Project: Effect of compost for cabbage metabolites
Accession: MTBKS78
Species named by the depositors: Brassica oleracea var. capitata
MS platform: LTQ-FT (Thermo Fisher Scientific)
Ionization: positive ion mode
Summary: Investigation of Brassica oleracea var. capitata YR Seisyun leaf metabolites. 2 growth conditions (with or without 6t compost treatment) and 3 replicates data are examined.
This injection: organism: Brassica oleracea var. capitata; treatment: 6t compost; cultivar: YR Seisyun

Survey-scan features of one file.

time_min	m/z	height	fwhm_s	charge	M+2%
49.87	747.468	2.2e4	23	-	-
49.87	1041.780	1.8e4	33	-	-
49.87	236.186	1.4e4	19	-	-
49.87	747.523	1.4e4	16	-	-
49.87	382.255	1.2e4	31	-	-
49.90	864.585	3.7e4	27	-	-
49.90	308.000	3.7e4	18	-	-
49.90	1218.776	2.8e4	139	-	-
49.90	1122.537	2.8e4	29	-	-
49.90	1494.003	2.7e4	16	-	-
49.90	817.558	2.5e4	31	-	-
49.90	627.482	2.1e4	33	-	-
49.90	764.568	1.7e4	42	1	-
49.90	1101.633	1.5e4	103	-	-
49.90	729.495	1.3e4	23	-	-
49.90	335.258	9.7e3	21	-	-
49.90	381.028	7.1e3	23	-	-
49.93	1124.721	3.5e4	48	-	-
49.93	567.441	1.7e4	31	-	-
49.93	1126.528	7.7e3	12	-	-
49.97	1184.167	3.4e4	44	-	-
49.97	769.471	1.2e4	40	-	-
50.00	188.019	2.8e4	19	-	-
50.00	463.130	1.3e4	29	-	-
50.00	1118.763	1.3e4	21	-	-
50.00	1134.752	9.3e3	13	-	-
50.00	551.854	9.2e3	11	-	-
50.00	610.296	9.0e3	23	-	-
50.03	556.442	2.2e4	8	-	-
50.03	1118.651	2.1e4	80	-	-
50.03	377.046	1.4e4	17	-	-
50.03	1358.791	1.0e4	10	-	-
50.06	1184.669	2.4e4	37	-	-
50.06	188.017	2.4e4	37	-	-
50.06	767.541	1.6e4	35	-	-
50.06	1124.510	1.2e4	11	-	-
50.06	382.038	8.8e3	11	-	-
50.06	810.939	8.1e3	46	-	-
50.06	628.171	7.8e3	75	-	-
50.09	609.237	1.0e4	25	-	-
